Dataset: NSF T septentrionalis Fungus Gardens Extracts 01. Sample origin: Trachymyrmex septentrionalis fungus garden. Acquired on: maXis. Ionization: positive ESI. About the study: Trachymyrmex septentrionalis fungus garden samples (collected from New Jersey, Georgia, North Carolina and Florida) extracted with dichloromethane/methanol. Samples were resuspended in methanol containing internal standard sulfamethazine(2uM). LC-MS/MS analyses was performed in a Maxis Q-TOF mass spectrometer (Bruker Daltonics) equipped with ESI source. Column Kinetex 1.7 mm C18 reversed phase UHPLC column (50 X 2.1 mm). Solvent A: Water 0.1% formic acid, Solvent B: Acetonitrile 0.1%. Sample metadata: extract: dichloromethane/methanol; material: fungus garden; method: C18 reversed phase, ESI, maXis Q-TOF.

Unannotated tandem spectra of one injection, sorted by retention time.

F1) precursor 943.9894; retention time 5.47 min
m/e = 189.159 196.175 201.162 203.181 204.187 205.155 207.207 211.145 215.183 217.194 221.190 229.188 231.176 233.186 245.187 259.205 286.119 293.144 299.241 307.254 313.254 340.271 361.300 381.215 403.332 421.349 422.354 439.357 440.363 441.370 444.940 467.359 599.386 658.995 829.037 929.481
Relative = 8.1 7.3 14.6 8.0 5.1 6.2 4.9 4.9 11.0 5.2 5.3 6.9 6.0 6.5 9.6 7.6 4.8 4.8 6.2 4.9 13.4 4.9 5.5 5.2 8.0 37.7 32.6 100.0 53.7 7.4 4.9 5.1 5.7 6.7 5.1 4.9

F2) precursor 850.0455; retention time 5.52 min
m/e = 228.133 231.131 234.902 245.082 307.041 323.148 331.073 342.994 349.136 361.103 395.143 397.169 398.008 416.230 438.120 465.245 522.512 548.229 561.573 572.718 584.281 614.775 616.783 620.889 648.063 650.137 658.506 676.002 681.123 683.250 712.602 766.929 783.770 807.996 809.000 826.396
Relative = 13.8 9.2 10.6 8.8 15.3 9.0 7.5 8.9 9.6 7.9 9.7 8.3 8.2 12.0 8.4 9.9 9.5 10.7 9.1 7.6 13.6 7.6 9.7 8.8 12.6 10.2 15.7 8.4 7.7 11.7 8.4 8.2 9.8 100.0 22.8 11.3

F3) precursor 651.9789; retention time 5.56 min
m/e = 194.011 197.098 226.820 245.150 253.007 309.169 321.018 323.113 327.097 337.156 345.098 358.200 378.915 380.054 381.061 382.068 397.829 398.062 399.065 399.182 416.081 417.091 449.205 453.181 456.857 463.086 471.239 488.272 505.867 508.931 512.904 517.021 533.033 598.234 612.930 648.370
Relative = 8.1 7.6 9.5 10.8 8.5 7.2 10.9 10.2 8.5 9.5 9.4 7.5 8.7 100.0 10.7 12.1 7.2 83.2 9.3 6.9 24.1 10.1 12.3 10.0 9.3 7.2 12.0 7.7 8.2 7.0 7.0 17.3 10.0 8.8 7.1 7.1

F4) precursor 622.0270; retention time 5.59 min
m/e = 189.166 200.945 202.989 218.095 229.188 246.153 252.139 259.139 265.187 285.025 301.285 303.160 323.160 410.168 419.018 426.391 430.047 434.128 444.075 448.998 472.240 481.100 497.940 528.160 536.257 540.001 551.290 555.225 566.044 570.019 582.929 600.317 601.208 604.319 618.322 622.025
Relative = 5.2 6.7 9.5 5.5 7.1 7.2 8.6 11.6 5.7 5.9 7.1 5.4 6.8 9.0 8.2 7.1 13.7 6.3 6.8 6.2 9.8 6.4 8.2 6.5 9.3 12.2 6.9 5.4 5.6 7.7 6.5 7.6 6.3 5.8 6.5 100.0

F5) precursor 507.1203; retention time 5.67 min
m/e = 193.119 199.961 202.105 204.114 209.128 209.215 223.053 225.117 237.239 260.085 265.178 266.137 275.965 277.122 277.162 279.212 289.049 301.062 305.106 314.823 323.155 336.999 349.143 359.162 361.969 363.909 372.154 373.155 409.160 416.200 420.429 436.251 453.130 467.276 505.309 505.340
Relative = 7.7 9.5 9.9 9.7 30.2 10.8 7.6 9.1 9.4 6.0 8.1 8.1 9.0 8.0 8.4 6.9 6.5 6.2 7.3 6.9 6.0 10.3 11.1 7.0 6.8 8.7 100.0 16.1 8.4 7.4 13.7 7.2 8.4 9.0 6.8 5.9

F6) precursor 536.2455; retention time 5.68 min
m/e = 197.129 201.040 214.155 224.004 224.039 225.180 243.116 258.168 258.904 260.988 277.229 281.904 284.860 285.018 287.136 288.202 296.163 297.157 299.925 353.990 356.045 356.184 365.151 390.105 396.156 399.126 402.017 416.199 417.160 417.202 425.119 458.110 476.221 477.220 525.944 536.251
Relative = 10.5 13.3 44.1 11.5 12.4 12.1 11.2 10.2 17.1 10.5 10.6 12.1 13.2 23.5 10.2 14.7 10.8 23.9 12.3 15.0 10.2 15.3 10.8 12.0 17.4 16.5 12.6 59.5 11.8 19.1 12.3 10.6 100.0 15.6 11.1 82.3

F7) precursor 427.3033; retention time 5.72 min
m/e = 189.089 214.005 225.147 227.099 231.101 243.170 245.104 254.953 259.104 261.048 263.080 264.076 277.089 277.121 281.985 284.136 284.252 293.094 294.237 303.147 306.161 313.078 315.160 336.785 350.162 361.108 367.152 368.184 374.315 381.258 382.057 390.807 409.179 413.327 425.121 425.293
Relative = 8.8 11.5 100.0 17.4 20.4 15.0 9.6 16.3 12.4 18.2 13.1 10.3 9.4 17.2 10.5 11.7 10.3 11.3 13.7 12.7 14.3 10.1 19.6 11.0 17.9 13.7 12.4 12.2 14.8 11.9 8.9 6.9 79.4 6.0 11.9 13.2

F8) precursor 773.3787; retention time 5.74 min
m/e = 175.016 223.122 231.076 239.088 273.070 317.110 326.201 327.226 331.133 331.344 332.133 333.134 346.994 351.096 351.299 366.899 369.315 385.255 387.194 387.324 388.195 389.190 391.221 406.671 408.082 409.171 480.170 485.038 523.471 532.970 545.841 559.954 605.271 671.205 674.308 744.219
Relative = 13.5 2.9 3.4 3.2 4.8 3.8 3.8 4.5 100.0 2.9 11.1 5.1 4.5 3.1 7.9 4.1 7.6 4.1 39.6 8.9 7.6 5.0 3.3 3.2 3.4 10.5 3.1 3.4 2.9 3.0 3.2 4.0 3.0 3.4 3.0 3.4

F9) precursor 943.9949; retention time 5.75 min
m/e = 241.143 288.131 326.266 383.191 386.450 387.198 400.227 407.078 409.172 410.181 425.062 431.203 444.045 445.126 451.449 473.352 521.043 522.100 525.521 526.156 542.213 550.345 557.300 559.214 576.239 609.093 637.027 660.948 694.038 699.767 714.264 800.136 822.501 891.572 910.359 943.994
Relative = 15.1 13.0 14.7 17.6 22.8 15.3 13.4 14.6 72.8 14.2 15.9 14.9 19.0 14.2 16.9 14.7 22.4 14.7 13.8 20.7 18.4 16.5 13.0 18.6 13.8 15.5 13.2 14.4 14.0 17.6 14.2 14.7 13.4 15.9 13.8 100.0

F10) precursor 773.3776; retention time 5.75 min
m/e = 178.987 265.159 293.188 311.138 331.134 347.731 350.042 353.230 357.182 368.253 387.187 387.243 387.317 388.328 389.004 390.201 422.041 462.164 464.101 479.119 487.322 491.212 495.521 501.134 523.481 551.100 571.070 581.085 583.874 608.589 621.173 625.444 636.989 693.970 713.385 747.296
Relative = 12.2 12.9 12.9 13.0 100.0 13.7 11.2 11.5 11.5 12.5 90.8 11.0 12.4 13.2 13.4 15.4 23.1 18.2 11.7 18.2 12.0 15.2 16.9 13.2 12.2 12.9 12.0 11.5 10.7 20.7 14.4 12.7 10.9 13.9 19.7 11.7

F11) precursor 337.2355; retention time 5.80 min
m/e = 186.921 209.044 216.122 221.119 224.127 236.163 237.167 256.153 256.262 258.904 267.157 277.172 282.137 293.192 294.199 301.013 305.123 319.208 319.305 321.096 335.068 335.182 335.212 337.233
Relative = 10.7 8.9 10.0 10.5 8.6 11.3 11.6 8.7 13.6 10.3 9.8 3.5 13.9 10.8 9.0 7.4 8.7 6.3 7.1 12.3 8.5 5.5 4.9 100.0

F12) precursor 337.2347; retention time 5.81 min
m/e = 185.089 205.081 233.125 236.934 248.203 286.230 290.929 294.912 298.169 319.220 335.654 337.232
Relative = 20.2 10.0 10.5 9.7 13.4 11.1 7.3 9.1 9.9 7.9 5.0 100.0

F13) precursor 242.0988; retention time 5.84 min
m/e = 193.079 199.090 203.102 229.012 233.053
Relative = 100.0 21.0 70.2 44.4 43.5

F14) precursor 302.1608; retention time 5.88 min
m/e = 159.114 193.131 197.015 207.871 215.060 216.871 219.200 220.174 229.048 231.080 237.057 240.222 240.787 255.027 255.072 263.009 272.033 273.079 285.185 291.055
Relative = 13.8 19.5 12.1 12.9 5.3 14.4 12.7 12.5 8.9 10.6 19.7 14.0 5.3 11.0 11.0 9.8 28.3 100.0 8.1 11.0

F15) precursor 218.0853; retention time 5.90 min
m/e = 174.127 175.155 179.991
Relative = 78.1 64.1 100.0

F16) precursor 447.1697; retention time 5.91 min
m/e = 165.112 175.016 199.060 211.113 213.019 217.102 217.172 223.069 227.049 230.080 237.022 239.039 243.072 256.923 259.017 282.889 298.026 317.977 329.161 335.048 336.065 339.217 346.203 348.081 367.117 372.171 372.258 387.372 390.189 391.106 392.111 393.116 411.128 425.295 445.241 445.277
Relative = 7.6 12.8 7.2 11.5 8.9 15.1 9.4 7.3 8.4 11.4 11.4 9.6 7.9 8.0 12.4 7.5 8.0 15.4 8.1 41.0 8.1 6.6 8.1 9.0 7.3 10.4 11.6 9.4 7.0 100.0 18.5 6.8 8.2 7.6 8.7 7.7

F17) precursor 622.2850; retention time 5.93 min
m/e = 173.950 187.113 192.040 240.187 253.075 254.966 256.935 262.122 274.086 277.081 283.150 286.948 301.197 309.942 373.225 376.122 382.189 401.852 403.269 413.347 415.977 442.227 449.297 455.104 465.361 487.195 502.247 503.250 507.186 531.131 540.006 547.071 561.283 562.264 563.257 622.287
Relative = 15.4 14.8 17.2 18.3 16.7 13.5 16.9 24.7 14.1 15.2 17.6 20.4 17.0 18.9 17.8 18.3 25.7 16.5 21.9 18.3 22.5 23.2 18.2 15.7 14.1 44.6 22.1 27.3 16.1 14.8 24.9 15.7 19.5 61.8 30.0 100.0

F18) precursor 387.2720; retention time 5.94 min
m/e = 181.026 193.104 203.079 224.031 231.081 235.051 252.020 265.163 275.067 282.279 291.104 300.149 309.008 311.260 329.096 342.096 343.221 359.122 359.251 368.989 387.270
Relative = 7.6 18.5 10.8 8.0 11.6 5.7 6.5 4.9 10.8 8.8 4.1 5.7 5.8 5.4 5.3 4.9 4.9 7.7 5.1 6.8 100.0

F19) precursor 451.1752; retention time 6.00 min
m/e = 180.886 204.075 211.052 220.048 227.183 237.231 240.966 246.124 254.105 258.097 265.935 269.034 288.125 298.095 309.019 311.256 312.261 333.158 335.181 338.704 339.234 342.099 346.131 349.087 349.164 359.156 368.107 377.305 380.316 396.236 408.662 411.206 431.022 449.383 451.176
Relative = 21.1 14.8 14.2 20.7 13.6 19.9 11.8 15.2 8.1 6.5 21.5 10.6 12.2 14.6 29.9 33.7 16.3 17.5 14.6 6.5 13.2 24.6 21.3 8.7 16.7 7.3 12.2 10.2 12.0 16.9 5.9 5.5 13.4 15.6 100.0

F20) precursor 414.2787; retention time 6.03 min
m/e = 169.102 180.090 181.099 222.901 225.025 237.128 237.256 238.131 239.135 252.096 254.112 257.066 275.114 279.037 289.124 308.120 312.087 315.137 315.174 316.179 317.181 323.118 331.212 332.020 333.054 334.998 337.200 359.239 379.337 383.336 385.319 394.292 397.327 411.182 411.216 412.176
Relative = 3.0 2.7 5.2 3.6 4.2 100.0 3.1 21.0 7.0 2.7 2.5 2.6 3.2 3.2 2.3 5.7 3.2 4.4 44.3 15.3 2.5 3.1 2.7 2.6 2.2 3.0 3.2 6.3 4.8 2.6 3.3 2.8 3.7 2.3 3.0 4.8

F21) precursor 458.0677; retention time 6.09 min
m/e = 162.998 196.124 197.047 201.011 204.831 205.115 206.045 206.091 207.040 215.107 240.162 242.865 251.041 257.104 272.860 279.209 280.064 283.223 288.070 295.109 308.105 309.965 321.226 323.102 324.104 332.047 334.267 336.845 339.048 341.103 342.925 354.956 363.143 417.043 440.141 456.316
Relative = 4.5 3.6 4.9 4.5 3.6 3.9 41.8 3.2 5.9 6.3 4.7 3.9 8.1 3.2 8.1 4.2 4.0 3.2 3.3 5.5 3.6 4.7 4.3 100.0 20.0 4.1 5.2 4.7 6.1 6.1 6.5 5.8 3.6 3.8 4.1 4.3

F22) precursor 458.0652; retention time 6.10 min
m/e = 177.202 185.132 197.087 206.042 219.016 221.066 224.053 235.023 245.064 258.959 279.072 280.056 287.087 290.029 298.073 299.041 309.214 316.176 316.998 321.078 321.201 323.101 324.101 334.996 357.130 382.266 397.196 419.217 423.289 441.272 455.398
Relative = 3.9 5.6 9.7 47.3 7.7 6.1 8.8 5.6 11.7 7.0 6.9 3.7 8.9 5.7 5.1 6.0 6.2 7.7 12.8 8.1 9.4 100.0 11.3 12.5 6.2 5.8 4.8 4.3 11.5 10.6 5.2

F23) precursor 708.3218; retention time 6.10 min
m/e = 169.997 187.154 230.938 244.161 266.195 267.186 327.061 337.108 342.297 351.149 360.238 381.133 393.016 393.177 441.076 443.244 459.072 466.707 468.233 472.292 486.006 488.118 507.034 533.996 557.278 580.223 588.273 591.268 596.136 606.959 639.390 648.292 649.306 649.341 650.338 708.321
Relative = 13.7 14.1 15.5 12.3 21.6 11.7 11.3 18.8 16.8 11.8 11.5 27.3 11.5 25.9 13.3 11.8 12.6 12.3 19.5 11.2 11.3 12.0 12.5 14.5 14.4 12.6 16.0 15.2 13.6 11.8 16.8 82.1 17.1 14.9 11.5 100.0

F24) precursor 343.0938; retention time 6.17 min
m/e = 186.055 191.991 192.041 192.143 193.028 199.029 200.043 200.129 201.048 202.037 202.099 216.051 217.011 219.097 223.105 228.033 229.074 233.019 253.101 261.016 261.069 262.019 263.011 263.293 268.255 282.280 283.283 337.129 341.355
Relative = 5.0 3.3 3.6 4.3 3.2 2.6 8.6 3.1 5.3 4.2 3.5 4.4 2.7 3.4 3.8 4.2 3.7 2.8 3.3 100.0 12.4 12.3 7.8 2.1 3.1 44.6 9.3 3.8 2.2

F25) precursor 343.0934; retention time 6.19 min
m/e = 179.069 181.162 186.056 190.030 192.035 192.891 199.032 205.146 206.019 224.000 228.145 233.019 234.014 243.004 253.077 261.016 261.063 261.208 262.019 263.011 268.261 268.707 271.134 276.172 282.275 283.285 284.302 297.097 298.055 302.944 315.138 329.059
Relative = 2.5 2.6 6.1 5.4 3.2 3.8 3.9 3.4 3.1 5.0 3.2 4.1 4.4 5.1 4.3 100.0 2.7 2.3 14.3 3.7 7.8 2.1 3.6 2.6 58.3 14.8 2.7 2.8 4.6 4.2 3.2 3.4

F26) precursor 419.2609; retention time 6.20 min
m/e = 185.118 187.141 197.132 210.099 238.979 273.148 275.131 279.076 280.075 281.087 302.167 317.138 317.174 323.130 331.102 341.234 348.328 359.254 373.164 376.053 381.121 385.149 389.248 401.014 401.170 402.329 404.309 419.260
Relative = 6.5 7.0 9.3 5.8 6.3 6.1 4.9 25.0 11.8 15.9 5.5 6.8 8.0 6.1 5.2 9.1 5.0 6.0 5.3 5.1 5.8 4.7 4.2 6.2 5.6 5.4 5.0 100.0

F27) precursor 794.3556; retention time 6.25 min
m/e = 219.117 239.068 282.904 296.948 317.183 321.233 329.125 352.225 354.248 401.658 452.183 458.313 465.212 491.296 494.265 507.178 511.283 512.299 523.016 544.343 552.901 584.286 599.090 625.267 651.300 652.452 661.963 674.310 691.359 731.323 733.757 734.346 735.337 736.346 780.987 794.356
Relative = 5.8 6.7 6.6 7.0 5.4 5.6 5.6 5.3 8.2 6.1 8.4 5.3 6.5 6.3 8.2 5.5 11.6 7.0 10.5 8.0 5.6 6.5 6.4 7.4 7.7 5.4 5.4 10.3 6.4 5.3 8.2 34.8 26.0 10.3 6.6 100.0

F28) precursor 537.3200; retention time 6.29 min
m/e = 175.070 239.238 264.055 280.264 281.266 296.264 308.258 309.261 310.268 326.267 327.268 339.660 367.295 395.289 413.300 414.269 414.302
Relative = 3.1 11.3 2.6 10.4 2.3 4.7 100.0 26.9 3.6 5.3 5.5 2.0 2.8 5.7 30.3 2.9 6.5

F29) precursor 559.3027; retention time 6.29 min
m/e = 188.119 197.056 200.121 229.117 230.099 241.273 249.130 257.044 270.059 279.022 280.097 284.940 304.258 310.993 331.025 333.039 340.170 344.274 348.256 349.228 350.054 373.286 405.283 417.275 424.163 435.283 436.285 439.246 443.218 451.113 482.337 503.188 504.066 521.810 542.989 556.475
Relative = 3.7 2.9 4.7 5.4 3.7 5.2 3.0 3.0 6.0 4.7 4.9 3.4 3.1 4.7 3.2 3.4 5.0 3.9 7.3 3.1 3.6 2.8 4.6 16.5 4.7 100.0 25.3 3.9 3.5 3.1 3.3 4.6 3.1 3.3 3.9 3.5

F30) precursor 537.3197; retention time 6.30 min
m/e = 239.237 240.246 280.263 296.255 308.258 309.262 310.265 324.207 326.271 329.083 334.168 367.295 395.291 396.280 413.303 414.299 470.274
Relative = 5.7 4.2 5.7 2.8 100.0 21.5 3.1 2.3 4.7 2.0 2.0 2.9 4.9 2.7 30.6 2.7 2.1

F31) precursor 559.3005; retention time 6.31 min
m/e = 187.109 189.055 197.057 199.171 212.082 214.069 216.112 266.093 270.022 277.176 293.094 294.116 305.267 333.145 349.227 349.265 350.203 351.741 359.155 369.187 390.272 397.125 398.921 401.075 405.255 417.270 418.278 423.167 429.720 435.282 436.293 442.077 448.206 481.266 505.176 507.707
Relative = 7.4 6.4 8.3 12.9 6.6 8.0 7.3 9.5 10.8 6.6 6.6 13.0 10.0 9.4 6.4 6.4 6.8 6.6 7.6 11.5 6.3 8.3 6.2 6.5 5.9 14.0 9.8 7.7 9.5 100.0 9.3 6.0 7.7 6.4 6.9 6.2

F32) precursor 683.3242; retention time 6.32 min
m/e = 191.178 241.127 313.123 313.271 317.216 327.137 341.186 347.170 352.977 367.021 368.787 369.135 396.221 400.028 403.218 407.053 416.829 419.175 465.265 472.071 483.236 487.221 518.781 519.248 525.182 547.018 547.312 579.268 589.508 590.339 617.321 621.391 667.320 673.359 677.441 683.326
Relative = 1.1 1.1 1.3 1.0 1.5 1.9 1.7 1.3 1.4 1.3 1.1 1.0 1.2 1.4 1.1 1.6 1.4 1.0 1.2 1.0 1.1 1.1 1.6 2.4 1.2 1.1 1.2 1.4 1.1 1.1 1.2 1.3 1.0 1.1 1.0 100.0

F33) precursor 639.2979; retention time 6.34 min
m/e = 194.874 199.029 203.031 218.160 234.973 238.162 242.077 260.006 265.102 290.026 307.019 311.261 313.275 327.181 335.202 359.142 369.186 380.200 393.343 415.173 430.839 443.133 449.290 457.284 477.198 479.052 493.224 503.220 521.265 522.983 523.463 543.292 567.186 637.291 637.354 639.302
Relative = 5.6 3.7 6.4 6.2 5.6 6.0 4.0 5.0 4.0 4.6 3.7 10.7 20.6 4.6 5.1 3.7 5.6 4.1 4.7 4.2 5.4 4.9 4.4 7.1 6.0 3.8 4.2 5.0 3.7 4.0 4.6 4.8 5.0 6.9 3.8 100.0

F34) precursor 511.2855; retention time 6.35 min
m/e = 189.986 200.105 201.124 203.912 249.250 260.765 266.254 270.121 271.124 284.996 289.171 295.107 312.181 313.176 326.913 333.044 347.186 353.141 381.283 385.007 391.002 391.264 396.245 411.196 419.180 430.290 437.232 451.245 452.247 469.145 473.403 493.207 495.293 509.285 509.327 511.286
Relative = 5.3 8.2 7.3 7.6 11.3 6.0 6.4 7.4 7.2 5.6 8.8 3.5 7.3 6.2 10.0 8.8 7.1 9.9 9.6 6.6 3.2 9.7 6.6 7.4 6.3 9.1 4.9 6.0 7.2 7.3 7.7 9.2 5.1 10.3 14.6 100.0

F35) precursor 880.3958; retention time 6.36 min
m/e = 181.081 200.135 233.068 276.984 301.197 319.236 367.228 391.112 435.296 484.326 518.829 529.253 540.274 552.327 552.498 560.350 635.336 700.323 718.775 723.147 741.866 751.516 759.277 760.349 761.396 770.361 798.990 800.985 814.761 820.368 821.385 822.372 823.322 864.186 876.702 880.394
Relative = 8.3 7.3 8.9 11.6 8.4 10.0 7.5 8.6 10.3 9.8 12.0 10.6 7.1 9.2 8.4 7.3 13.7 10.9 11.0 7.6 8.7 7.3 8.5 14.7 10.3 8.4 7.7 7.4 7.7 41.8 23.4 7.7 8.0 8.9 8.3 100.0

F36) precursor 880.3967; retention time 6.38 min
m/e = 211.068 311.199 318.214 343.281 354.120 387.185 405.179 423.803 431.017 432.271 461.192 467.171 478.821 484.241 509.206 524.635 550.499 572.318 595.299 641.024 650.352 654.796 657.129 686.805 699.019 712.568 749.420 760.367 790.298 820.363 821.374 822.365 875.071 876.377 877.572 880.399
Relative = 5.9 5.4 5.9 5.7 5.3 7.1 12.2 6.3 5.3 9.1 6.3 5.7 6.2 5.7 5.4 8.9 7.6 6.9 5.2 5.7 5.5 7.4 5.4 5.4 6.9 5.3 6.1 12.5 6.3 52.1 8.4 8.8 6.3 5.7 5.4 100.0

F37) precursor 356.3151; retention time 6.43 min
m/e = 193.113 201.166 202.082 267.082 272.164 273.006 273.068 279.287 282.277 283.279 294.348 296.297 296.841 297.305 298.060 298.300 302.725 322.214 339.339 356.318
Relative = 3.2 3.4 5.9 2.9 10.0 6.1 3.1 3.0 4.7 4.1 2.7 100.0 3.1 24.3 3.6 4.5 2.2 5.8 4.9 8.7

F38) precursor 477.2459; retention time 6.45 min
m/e = 197.092 208.049 212.040 218.041 230.155 235.091 263.082 269.140 305.168 309.156 332.189 338.041 340.920 342.067 343.034 343.158 345.331 350.044 357.051 372.154 374.683 388.217 390.826 397.182 398.185 411.169 432.380 442.281 444.096 450.326 455.275 473.980 475.289 475.357 477.246
Relative = 10.1 7.1 5.6 8.1 7.8 3.6 3.1 15.8 5.9 6.4 4.6 4.9 4.9 4.0 4.3 7.6 7.5 6.2 6.9 6.9 5.8 6.0 4.2 35.1 13.6 5.7 4.8 5.8 5.4 2.6 3.9 3.1 4.2 3.9 100.0

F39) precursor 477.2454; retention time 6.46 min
m/e = 177.090 179.068 179.156 216.051 217.092 219.055 228.023 234.146 260.075 289.255 313.210 313.284 326.289 340.037 346.860 360.999 365.188 377.187 397.182 398.192 399.225 401.942 405.254 439.200 457.401 461.320 477.246
Relative = 2.6 4.4 2.7 3.4 2.8 4.2 2.6 2.9 2.8 2.0 2.4 3.1 4.0 2.2 1.1 1.6 2.7 3.6 37.3 8.3 2.6 1.8 3.6 2.5 1.7 2.0 100.0

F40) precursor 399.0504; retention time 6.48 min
m/e = 218.080 219.083 236.094 264.086 265.091 296.294 297.297
Relative = 45.3 2.8 3.8 100.0 9.1 21.9 5.2
